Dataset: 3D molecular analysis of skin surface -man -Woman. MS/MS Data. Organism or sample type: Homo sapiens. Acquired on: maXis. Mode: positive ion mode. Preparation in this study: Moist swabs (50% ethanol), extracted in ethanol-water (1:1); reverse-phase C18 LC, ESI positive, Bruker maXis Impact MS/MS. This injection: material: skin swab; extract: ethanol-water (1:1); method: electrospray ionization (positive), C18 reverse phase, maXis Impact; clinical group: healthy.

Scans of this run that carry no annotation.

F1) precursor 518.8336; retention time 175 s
[130.042, 53]; [149.062, 100]; [170.032, 55]; [271.816, 60]; [277.137, 72]; [278.175, 92]; [291.118, 81]; [310.128, 72]; [321.016, 96]; [321.133, 55]; [322.994, 72]; [323.152, 60]; [337.678, 74]; [343.103, 70]; [344.057, 66]; [356.169, 72]; [369.218, 74]; [398.173, 94]; [406.010, 64]; [409.502, 92]; [419.135, 83]; [422.977, 55]; [446.116, 79]; [447.483, 98]; [463.126, 77]; [498.497, 81]; [516.623, 70]; [517.164, 77]

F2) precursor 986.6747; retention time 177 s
[173.061, 14]; [175.143, 10]; [181.055, 14]; [237.009, 11]; [325.094, 14]; [365.077, 13]; [367.076, 11]; [454.923, 12]; [457.192, 13]; [459.109, 12]; [486.200, 13]; [494.170, 12]; [505.133, 100]; [505.202, 13]; [506.140, 29]; [506.487, 13]; [513.173, 12]; [527.043, 10]; [533.170, 12]; [652.040, 11]; [675.135, 11]; [694.591, 11]; [745.551, 12]; [862.152, 12]; [896.139, 12]; [898.631, 13]; [949.080, 15]; [983.892, 10]

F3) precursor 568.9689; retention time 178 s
[111.943, 84]; [130.128, 74]; [132.993, 79]; [135.080, 75]; [171.053, 75]; [196.121, 84]; [200.056, 65]; [205.052, 70]; [237.015, 84]; [251.122, 74]; [251.157, 84]; [268.062, 63]; [308.151, 70]; [323.159, 70]; [345.088, 72]; [361.162, 67]; [397.149, 86]; [438.240, 77]; [460.227, 86]; [478.120, 72]; [491.184, 70]; [493.016, 65]; [513.953, 100]; [521.098, 63]; [521.697, 84]; [534.213, 65]; [565.352, 68]; [567.370, 70]

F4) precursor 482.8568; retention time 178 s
[137.063, 22]; [146.069, 24]; [152.048, 25]; [177.047, 13]; [181.051, 100]; [182.060, 14]; [199.058, 16]; [200.026, 17]; [206.874, 17]; [214.089, 20]; [221.013, 17]; [231.066, 19]; [249.098, 15]; [263.957, 26]; [264.079, 16]; [283.150, 20]; [313.086, 13]; [323.220, 15]; [343.096, 25]; [353.070, 14]; [366.009, 15]; [373.144, 18]; [411.232, 18]; [424.235, 14]; [448.149, 20]; [465.369, 16]; [481.223, 14]; [481.271, 18]

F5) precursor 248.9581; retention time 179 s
[121.066, 79]; [133.096, 15]; [142.087, 71]; [145.027, 63]; [145.063, 65]; [160.138, 98]; [161.056, 88]; [172.088, 98]; [184.050, 100]; [187.010, 63]; [188.024, 100]; [189.038, 71]; [201.958, 73]; [203.068, 62]; [203.996, 83]; [204.073, 67]; [209.191, 37]; [211.135, 67]; [213.173, 73]; [233.076, 52]; [245.107, 63]; [247.099, 85]

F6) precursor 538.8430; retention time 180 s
[119.021, 26]; [131.052, 30]; [162.065, 30]; [162.968, 26]; [163.075, 36]; [167.069, 27]; [181.046, 76]; [186.129, 40]; [197.084, 31]; [204.070, 33]; [212.096, 33]; [220.103, 29]; [235.052, 27]; [263.075, 37]; [295.138, 26]; [315.093, 30]; [325.130, 27]; [343.112, 100]; [344.098, 28]; [359.094, 27]; [375.150, 34]; [418.948, 27]; [448.810, 27]; [479.243, 30]; [507.500, 40]; [521.229, 28]; [537.119, 27]; [537.173, 43]

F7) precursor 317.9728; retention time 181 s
[133.027, 41]; [145.982, 64]; [160.138, 46]; [170.960, 46]; [210.835, 48]; [213.019, 61]; [219.100, 38]; [231.145, 58]; [232.126, 70]; [233.082, 52]; [244.979, 67]; [249.985, 39]; [259.097, 74]; [263.136, 59]; [275.061, 55]; [279.228, 61]; [290.894, 32]; [296.096, 36]; [297.087, 54]; [299.121, 59]; [299.159, 39]; [307.177, 87]; [309.084, 62]; [314.700, 38]; [315.155, 74]; [315.234, 100]; [316.167, 52]; [316.238, 71]

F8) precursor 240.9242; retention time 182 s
[113.959, 17]; [134.826, 6]; [181.048, 100]; [198.085, 38]; [205.098, 46]; [223.991, 38]; [224.068, 35]; [224.158, 15]; [225.073, 39]

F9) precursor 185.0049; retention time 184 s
[106.889, 19]; [115.964, 51]; [115.979, 69]; [123.131, 31]; [127.048, 24]; [138.120, 67]; [141.959, 100]; [145.104, 51]; [145.932, 52]; [145.997, 56]; [162.052, 62]; [167.056, 44]; [183.112, 46]

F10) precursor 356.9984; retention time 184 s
[110.098, 34]; [111.056, 39]; [123.119, 36]; [129.070, 29]; [143.094, 37]; [146.054, 34]; [159.068, 36]; [181.052, 34]; [187.081, 25]; [202.111, 45]; [211.101, 34]; [212.117, 39]; [214.098, 32]; [216.127, 48]; [225.023, 30]; [227.150, 24]; [227.177, 25]; [232.964, 34]; [239.149, 29]; [250.155, 100]; [277.098, 36]; [283.096, 34]; [309.102, 24]; [317.070, 24]; [327.120, 24]; [349.172, 36]; [355.183, 25]; [355.213, 31]

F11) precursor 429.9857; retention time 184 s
[115.053, 46]; [130.065, 47]; [137.098, 53]; [138.968, 51]; [186.113, 100]; [187.119, 37]; [191.004, 51]; [212.848, 74]; [216.125, 69]; [237.094, 54]; [256.072, 58]; [262.046, 39]; [264.128, 76]; [267.161, 74]; [279.152, 42]; [295.097, 36]; [312.062, 39]; [335.109, 49]; [341.198, 60]; [357.248, 47]; [373.175, 62]; [384.914, 43]; [391.073, 58]; [413.127, 42]; [414.698, 88]; [415.075, 53]; [428.163, 71]; [428.212, 83]

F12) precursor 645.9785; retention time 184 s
[126.059, 71]; [151.043, 100]; [181.049, 76]; [227.072, 100]; [240.135, 84]; [303.078, 71]; [335.218, 73]; [343.105, 93]; [361.137, 69]; [364.233, 76]; [396.261, 69]; [405.156, 73]; [439.211, 67]; [512.177, 93]; [524.000, 93]; [528.273, 69]; [536.649, 75]; [542.065, 67]; [575.299, 67]; [594.599, 76]; [597.135, 87]; [598.512, 89]; [604.956, 69]; [622.567, 78]; [623.128, 75]; [638.281, 100]; [642.945, 91]; [644.288, 78]

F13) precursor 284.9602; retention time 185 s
[114.099, 18]; [121.097, 36]; [123.898, 51]; [149.135, 42]; [153.125, 41]; [165.066, 20]; [174.959, 69]; [181.210, 48]; [193.998, 100]; [210.093, 39]; [211.107, 31]; [212.042, 44]; [215.049, 36]; [228.162, 33]; [245.038, 41]; [257.041, 39]; [267.164, 43]; [283.121, 73]; [283.150, 74]

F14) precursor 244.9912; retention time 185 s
[97.106, 24]; [114.073, 42]; [123.120, 43]; [125.101, 44]; [143.111, 34]; [160.967, 64]; [171.107, 100]; [180.913, 39]; [186.159, 46]; [189.112, 34]; [190.109, 46]; [198.966, 5]; [205.081, 60]; [207.106, 45]; [226.218, 52]; [227.131, 94]; [228.192, 47]

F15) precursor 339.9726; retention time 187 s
[133.089, 69]; [135.085, 74]; [180.982, 79]; [181.076, 70]; [188.092, 33]; [191.038, 74]; [201.130, 75]; [213.063, 30]; [213.132, 79]; [231.075, 72]; [232.129, 90]; [271.042, 62]; [271.980, 75]; [288.699, 48]; [320.107, 57]; [321.062, 74]; [321.169, 56]; [323.177, 64]; [325.198, 77]; [329.182, 95]; [329.689, 100]; [330.180, 62]; [331.827, 64]; [337.167, 48]; [337.686, 61]; [338.004, 46]; [338.107, 84]; [338.165, 62]

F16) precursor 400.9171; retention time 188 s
[101.134, 35]; [107.048, 38]; [147.119, 37]; [160.032, 45]; [185.067, 37]; [208.035, 41]; [234.073, 44]; [256.072, 40]; [265.049, 50]; [267.128, 39]; [269.075, 50]; [273.074, 47]; [277.184, 49]; [278.069, 52]; [282.079, 44]; [304.066, 37]; [310.091, 46]; [319.097, 52]; [323.127, 100]; [340.122, 36]; [349.233, 36]; [352.091, 37]; [356.112, 43]; [365.088, 55]; [371.144, 49]; [383.143, 97]; [398.669, 41]; [399.210, 36]

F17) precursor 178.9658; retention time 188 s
[109.133, 100]; [122.058, 43]; [126.088, 72]; [128.951, 52]; [139.967, 44]; [144.917, 72]; [161.058, 79]; [163.143, 60]; [165.985, 79]; [176.997, 50]; [177.134, 65]

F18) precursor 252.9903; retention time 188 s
[97.104, 61]; [183.993, 63]; [190.059, 18]; [235.162, 84]; [242.023, 58]; [251.084, 60]; [251.182, 100]

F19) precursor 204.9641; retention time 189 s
[102.051, 27]; [103.042, 17]; [115.066, 23]; [116.061, 17]; [126.078, 31]; [126.094, 11]; [130.040, 9]; [132.072, 10]; [145.062, 23]; [146.074, 27]; [149.096, 26]; [155.064, 31]; [160.050, 20]; [164.994, 21]; [173.061, 100]; [175.032, 29]; [176.936, 20]; [186.113, 21]; [186.956, 20]; [190.068, 13]; [191.065, 22]; [192.940, 26]

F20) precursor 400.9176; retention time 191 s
[150.076, 52]; [161.094, 47]; [167.076, 86]; [202.065, 38]; [211.094, 100]; [212.102, 36]; [215.089, 55]; [219.100, 36]; [225.991, 50]; [228.084, 59]; [239.130, 38]; [239.244, 44]; [247.055, 36]; [257.099, 43]; [259.078, 56]; [281.137, 52]; [295.826, 57]; [305.126, 53]; [339.080, 35]; [339.128, 45]; [340.071, 48]; [353.108, 62]; [354.103, 43]; [371.144, 34]; [382.715, 62]; [383.109, 44]; [383.150, 39]; [399.154, 50]

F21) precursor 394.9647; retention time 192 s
[127.044, 62]; [155.069, 56]; [167.074, 72]; [171.105, 54]; [177.121, 100]; [181.087, 51]; [198.121, 72]; [206.117, 54]; [209.050, 60]; [232.894, 62]; [235.104, 82]; [245.063, 51]; [296.065, 51]; [296.144, 85]; [301.214, 66]; [304.091, 81]; [305.157, 49]; [330.201, 59]; [333.119, 68]; [340.027, 62]; [347.187, 57]; [360.116, 75]; [377.321, 69]; [379.161, 47]; [392.207, 75]; [392.861, 78]; [393.189, 90]; [393.256, 57]

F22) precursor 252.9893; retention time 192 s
[139.147, 58]; [153.024, 47]; [158.995, 81]; [167.143, 84]; [206.088, 100]; [207.101, 38]; [212.946, 47]; [215.086, 92]; [227.061, 52]

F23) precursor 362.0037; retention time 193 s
[109.071, 26]; [124.082, 40]; [131.049, 36]; [133.089, 39]; [142.092, 37]; [155.099, 97]; [167.102, 26]; [175.976, 28]; [177.114, 41]; [181.931, 32]; [199.125, 100]; [207.138, 24]; [212.096, 25]; [221.136, 61]; [241.079, 23]; [243.160, 36]; [250.189, 27]; [259.087, 27]; [265.167, 27]; [265.952, 35]; [279.987, 41]; [282.015, 24]; [291.016, 26]; [313.142, 31]; [318.191, 37]; [321.123, 29]; [341.077, 42]; [344.049, 38]

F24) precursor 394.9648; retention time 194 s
[133.087, 63]; [151.036, 30]; [172.135, 49]; [201.986, 65]; [210.095, 54]; [217.158, 78]; [253.176, 78]; [253.946, 67]; [276.197, 78]; [284.027, 44]; [289.185, 84]; [295.203, 79]; [303.109, 100]; [311.162, 30]; [312.069, 49]; [323.205, 65]; [341.070, 8]; [352.080, 70]; [383.666, 83]; [386.063, 68]; [387.022, 29]; [387.981, 27]; [393.062, 70]; [393.211, 57]

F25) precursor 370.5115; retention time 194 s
[137.105, 34]; [166.090, 27]; [171.090, 34]; [175.143, 22]; [177.111, 25]; [188.106, 24]; [193.161, 26]; [195.108, 24]; [200.124, 27]; [207.043, 35]; [209.159, 22]; [211.172, 69]; [212.175, 45]; [221.146, 29]; [239.118, 23]; [265.164, 22]; [276.707, 26]; [305.171, 28]; [320.182, 30]; [323.012, 22]; [324.111, 30]; [327.095, 24]; [333.075, 23]; [338.073, 22]; [340.213, 28]; [362.222, 100]; [362.725, 53]; [363.219, 29]

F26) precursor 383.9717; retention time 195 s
[133.089, 33]; [144.075, 14]; [214.765, 13]; [249.039, 13]; [252.053, 17]; [254.146, 18]; [263.158, 15]; [273.120, 17]; [285.169, 17]; [296.915, 13]; [316.174, 17]; [321.173, 15]; [323.155, 14]; [339.113, 14]; [347.176, 15]; [352.114, 18]; [357.132, 15]; [373.212, 100]; [373.716, 43]; [373.747, 13]; [374.211, 16]; [375.207, 13]; [375.423, 18]; [381.189, 14]; [381.226, 12]; [381.706, 25]; [381.728, 16]; [382.303, 14]

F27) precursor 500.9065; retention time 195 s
[107.050, 66]; [133.087, 100]; [150.970, 7]; [180.068, 47]; [191.095, 69]; [218.988, 38]; [223.107, 61]; [251.166, 70]; [287.871, 43]; [311.124, 57]; [330.107, 51]; [354.185, 35]; [391.179, 76]; [391.210, 27]; [405.224, 70]; [407.138, 62]; [411.123, 26]; [431.273, 46]; [476.741, 65]; [481.096, 37]; [492.795, 30]; [499.168, 51]

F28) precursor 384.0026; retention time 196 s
[117.129, 22]; [133.087, 29]; [137.058, 27]; [155.102, 32]; [168.104, 28]; [175.102, 20]; [177.114, 100]; [181.049, 21]; [199.122, 27]; [203.108, 22]; [221.144, 52]; [222.145, 21]; [243.155, 42]; [265.168, 55]; [287.164, 32]; [287.310, 22]; [307.159, 31]; [309.186, 23]; [323.220, 26]; [330.097, 26]; [340.213, 24]; [362.232, 22]; [363.178, 24]; [363.243, 35]; [373.226, 28]; [381.191, 21]; [382.199, 22]; [382.232, 24]

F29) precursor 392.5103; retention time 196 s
[144.082, 61]; [146.098, 40]; [149.023, 42]; [149.057, 49]; [166.091, 95]; [167.092, 54]; [177.114, 46]; [188.105, 91]; [195.130, 51]; [207.109, 43]; [210.122, 100]; [221.141, 54]; [232.132, 64]; [240.159, 40]; [243.152, 94]; [254.140, 85]; [256.117, 42]; [263.037, 43]; [283.136, 39]; [313.124, 40]; [351.189, 50]; [373.206, 50]; [375.211, 50]; [383.740, 49]; [384.228, 50]; [384.730, 46]; [385.008, 57]; [385.238, 47]

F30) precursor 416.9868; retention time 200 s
[102.070, 39]; [133.089, 50]; [155.101, 33]; [177.013, 39]; [177.112, 73]; [181.047, 28]; [188.105, 61]; [199.092, 28]; [199.128, 34]; [210.118, 64]; [219.112, 29]; [221.138, 62]; [232.132, 32]; [241.961, 28]; [243.148, 58]; [253.157, 40]; [254.141, 56]; [257.067, 27]; [287.186, 40]; [295.689, 31]; [311.359, 31]; [353.209, 29]; [369.188, 28]; [406.248, 82]; [406.755, 54]; [407.251, 54]; [414.761, 100]; [415.264, 31]

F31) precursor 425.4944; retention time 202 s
[133.092, 63]; [153.053, 55]; [169.022, 51]; [177.115, 66]; [195.147, 51]; [199.126, 51]; [243.154, 64]; [254.145, 61]; [256.098, 55]; [259.119, 51]; [276.151, 49]; [293.981, 52]; [295.689, 49]; [314.047, 68]; [320.171, 52]; [341.018, 57]; [367.206, 59]; [372.188, 55]; [391.214, 53]; [393.272, 53]; [395.212, 52]; [414.759, 53]; [414.811, 55]; [415.262, 51]; [415.771, 75]; [417.237, 61]; [423.206, 100]; [423.272, 55]

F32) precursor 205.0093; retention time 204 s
[102.866, 10]; [110.861, 9]; [117.129, 9]; [120.961, 14]; [122.038, 6]; [127.965, 9]; [132.166, 9]; [141.088, 9]; [145.927, 9]; [150.079, 6]; [158.828, 9]; [162.945, 8]; [162.996, 4]; [164.073, 10]; [167.864, 12]; [174.073, 13]; [175.217, 7]; [178.076, 7]; [178.121, 100]; [178.996, 8]; [179.127, 12]; [183.144, 8]; [186.957, 10]; [186.996, 8]; [191.044, 9]; [203.085, 8]

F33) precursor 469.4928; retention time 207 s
[133.085, 79]; [144.079, 27]; [173.079, 33]; [175.101, 32]; [188.108, 34]; [199.140, 36]; [210.125, 28]; [231.145, 28]; [239.149, 29]; [254.143, 34]; [286.128, 29]; [293.138, 27]; [311.110, 27]; [343.153, 31]; [386.713, 38]; [411.157, 29]; [439.262, 30]; [450.270, 50]; [450.765, 33]; [458.791, 32]; [459.296, 75]; [459.890, 31]; [461.266, 91]; [461.759, 75]; [462.265, 30]; [467.266, 100]; [467.297, 37]; [467.796, 28]

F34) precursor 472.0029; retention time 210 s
[117.094, 51]; [124.084, 61]; [133.089, 44]; [177.113, 47]; [178.118, 67]; [199.125, 56]; [219.127, 52]; [221.140, 100]; [222.139, 55]; [237.079, 47]; [243.148, 100]; [255.156, 36]; [265.161, 100]; [272.108, 46]; [273.110, 36]; [287.172, 46]; [340.706, 48]; [354.069, 45]; [393.118, 54]; [394.073, 46]; [412.128, 39]; [413.268, 44]; [426.147, 41]; [428.764, 47]; [452.265, 41]; [459.280, 39]; [469.227, 48]; [469.283, 43]

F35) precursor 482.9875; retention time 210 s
[122.036, 43]; [133.087, 33]; [135.103, 32]; [138.064, 44]; [145.058, 33]; [155.101, 41]; [166.095, 40]; [177.116, 98]; [243.151, 34]; [247.114, 43]; [249.123, 33]; [259.122, 39]; [263.023, 43]; [265.183, 33]; [295.692, 47]; [314.217, 49]; [339.168, 44]; [343.013, 36]; [425.991, 40]; [449.147, 33]; [464.129, 35]; [467.161, 45]; [472.291, 47]; [472.786, 36]; [480.690, 45]; [480.800, 100]; [481.225, 35]; [481.293, 42]

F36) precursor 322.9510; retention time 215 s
[164.925, 46]; [184.074, 27]; [246.817, 62]; [251.028, 46]; [253.772, 28]; [254.851, 23]; [255.029, 15]; [255.089, 46]; [275.170, 43]; [278.149, 35]; [285.186, 53]; [285.280, 44]; [303.078, 37]; [305.136, 37]; [321.127, 28]; [321.169, 100]; [321.237, 68]

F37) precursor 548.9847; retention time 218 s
[140.061, 27]; [177.954, 27]; [210.115, 65]; [250.155, 40]; [252.167, 34]; [254.140, 27]; [276.164, 34]; [285.959, 42]; [295.121, 27]; [305.154, 36]; [317.706, 29]; [321.194, 26]; [338.710, 29]; [357.132, 31]; [369.046, 27]; [435.237, 31]; [458.090, 30]; [473.249, 25]; [498.088, 27]; [502.254, 37]; [508.980, 31]; [512.911, 31]; [520.153, 26]; [528.515, 41]; [531.236, 34]; [546.843, 100]; [547.298, 32]; [547.341, 48]

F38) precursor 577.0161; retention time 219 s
[117.092, 61]; [124.087, 77]; [144.079, 61]; [208.073, 52]; [221.099, 59]; [221.144, 81]; [243.151, 53]; [271.098, 57]; [279.104, 67]; [284.269, 59]; [408.999, 54]; [437.257, 51]; [445.229, 57]; [447.655, 53]; [478.672, 53]; [481.935, 54]; [517.990, 57]; [525.317, 51]; [551.152, 64]; [560.338, 52]; [560.602, 64]; [567.512, 58]; [568.852, 65]; [569.343, 59]; [571.327, 100]; [575.207, 54]; [575.312, 74]; [575.404, 54]

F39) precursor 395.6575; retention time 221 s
[133.087, 100]; [177.121, 59]; [187.054, 59]; [199.126, 68]; [211.138, 50]; [212.125, 68]; [221.064, 66]; [221.132, 69]; [226.113, 79]; [231.012, 54]; [243.154, 79]; [254.149, 66]; [263.088, 66]; [267.151, 57]; [291.193, 53]; [293.145, 66]; [295.214, 50]; [313.103, 69]; [330.198, 60]; [335.193, 69]; [338.180, 79]; [349.058, 60]; [361.182, 53]; [375.215, 85]; [379.138, 57]; [379.196, 54]; [388.892, 84]; [393.211, 57]

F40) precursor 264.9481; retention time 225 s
[87.008, 34]; [95.089, 44]; [103.052, 33]; [107.147, 29]; [115.056, 43]; [118.076, 29]; [129.066, 29]; [131.054, 33]; [145.075, 36]; [147.049, 29]; [155.071, 46]; [156.064, 33]; [159.024, 31]; [160.055, 28]; [173.058, 100]; [174.059, 35]; [175.040, 38]; [190.066, 73]; [201.020, 35]; [203.074, 32]; [205.089, 89]; [207.092, 35]; [217.093, 38]; [223.098, 31]; [225.112, 49]; [228.045, 35]; [235.098, 35]; [263.130, 29]

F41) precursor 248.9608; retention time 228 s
[107.048, 84]; [151.039, 57]; [183.101, 96]; [197.788, 43]; [198.001, 16]; [200.000, 91]; [205.027, 93]; [206.037, 100]; [214.258, 77]; [219.115, 91]; [226.006, 45]; [233.125, 57]; [244.030, 54]; [247.168, 80]

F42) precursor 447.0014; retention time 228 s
[133.086, 95]; [134.097, 18]; [152.999, 19]; [155.100, 72]; [164.106, 19]; [168.107, 19]; [177.115, 49]; [197.224, 19]; [198.035, 22]; [199.127, 100]; [201.110, 19]; [221.137, 56]; [230.141, 18]; [236.146, 23]; [243.148, 20]; [254.145, 23]; [263.162, 19]; [265.162, 44]; [266.163, 17]; [277.817, 20]; [287.172, 22]; [290.100, 18]; [306.058, 19]; [371.221, 18]; [412.246, 17]; [425.261, 22]; [440.255, 20]; [444.671, 18]

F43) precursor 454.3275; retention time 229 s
[102.073, 75]; [155.094, 69]; [177.111, 72]; [178.113, 68]; [188.105, 72]; [210.112, 80]; [221.136, 72]; [232.133, 80]; [243.153, 73]; [244.067, 73]; [244.161, 68]; [265.171, 75]; [271.167, 70]; [277.164, 86]; [296.182, 80]; [297.101, 69]; [302.230, 72]; [307.735, 76]; [320.072, 69]; [325.115, 76]; [331.121, 65]; [344.208, 69]; [433.156, 68]; [435.283, 97]; [447.265, 70]; [451.256, 100]; [452.272, 77]; [452.305, 72]

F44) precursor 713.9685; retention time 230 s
[117.094, 37]; [133.087, 64]; [174.081, 35]; [177.117, 35]; [234.089, 38]; [243.154, 39]; [265.164, 44]; [295.987, 33]; [333.748, 35]; [339.180, 34]; [349.196, 34]; [380.170, 35]; [416.260, 34]; [464.249, 39]; [476.142, 39]; [546.095, 34]; [582.357, 35]; [604.379, 34]; [681.370, 36]; [692.925, 41]; [693.721, 36]; [703.391, 35]; [709.965, 46]; [710.447, 39]; [711.257, 35]; [711.388, 34]; [711.910, 100]; [712.415, 56]

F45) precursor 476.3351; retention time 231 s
[102.069, 19]; [132.065, 19]; [133.092, 70]; [155.099, 33]; [166.098, 21]; [177.113, 54]; [183.034, 19]; [190.123, 25]; [199.124, 69]; [200.794, 22]; [212.143, 28]; [214.250, 21]; [221.142, 100]; [235.809, 22]; [243.153, 41]; [252.151, 20]; [264.934, 20]; [265.166, 50]; [266.170, 29]; [279.847, 24]; [286.158, 21]; [287.189, 19]; [294.855, 21]; [313.079, 20]; [315.193, 19]; [349.122, 21]; [459.287, 20]; [469.288, 21]

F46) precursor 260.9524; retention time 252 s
[97.898, 44]; [98.026, 29]; [124.939, 83]; [125.102, 81]; [130.088, 68]; [186.923, 85]; [192.084, 85]; [206.823, 85]; [215.063, 100]; [223.063, 98]; [242.091, 73]; [253.306, 15]

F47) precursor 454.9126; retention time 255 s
[107.054, 62]; [117.097, 61]; [133.094, 67]; [183.085, 95]; [208.874, 44]; [210.116, 79]; [227.120, 85]; [235.009, 67]; [235.061, 82]; [280.140, 100]; [297.159, 74]; [325.147, 87]; [335.098, 67]; [362.242, 66]; [363.121, 44]; [364.993, 52]; [368.916, 54]; [370.960, 52]; [397.109, 61]; [413.252, 62]; [415.127, 66]; [415.261, 69]; [430.716, 56]; [435.184, 44]; [439.266, 31]; [445.414, 39]; [453.202, 82]; [453.273, 70]

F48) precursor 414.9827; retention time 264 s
[76.086, 53]; [125.097, 33]; [135.002, 45]; [185.216, 42]; [205.166, 52]; [217.152, 48]; [227.121, 100]; [227.147, 14]; [252.101, 29]; [277.108, 28]; [295.122, 53]; [308.906, 43]; [325.974, 49]; [340.133, 48]; [344.131, 31]; [346.201, 52]; [348.720, 70]; [354.175, 48]; [361.198, 45]; [395.260, 24]; [396.313, 45]; [398.952, 64]; [399.143, 37]; [405.746, 65]; [411.131, 31]; [412.238, 57]; [413.164, 42]; [413.264, 51]

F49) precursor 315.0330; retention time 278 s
[77.955, 57]; [104.097, 47]; [109.021, 54]; [112.958, 30]; [132.116, 65]; [163.103, 58]; [215.002, 36]; [221.025, 42]; [224.098, 59]; [226.859, 64]; [239.935, 64]; [241.042, 49]; [253.091, 61]; [253.953, 64]; [263.721, 54]; [273.841, 12]; [283.146, 51]; [299.204, 57]; [300.182, 66]; [312.023, 39]; [313.207, 100]; [313.237, 45]

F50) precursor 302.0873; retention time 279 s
[91.058, 22]; [132.988, 21]; [133.103, 33]; [137.061, 26]; [144.058, 18]; [172.096, 28]; [192.082, 28]; [211.008, 23]; [232.159, 11]; [236.245, 45]; [237.247, 32]; [259.254, 28]; [263.023, 24]; [264.238, 29]; [266.251, 100]; [267.260, 55]; [281.214, 24]; [283.200, 17]; [284.271, 37]; [285.240, 8]; [292.788, 20]; [302.085, 9]

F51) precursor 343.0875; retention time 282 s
[95.087, 7]; [105.021, 7]; [109.923, 7]; [114.118, 5]; [121.110, 7]; [144.177, 9]; [161.162, 6]; [240.233, 100]; [241.235, 16]; [241.274, 6]; [242.236, 7]; [313.209, 6]; [341.184, 8]; [341.268, 5]
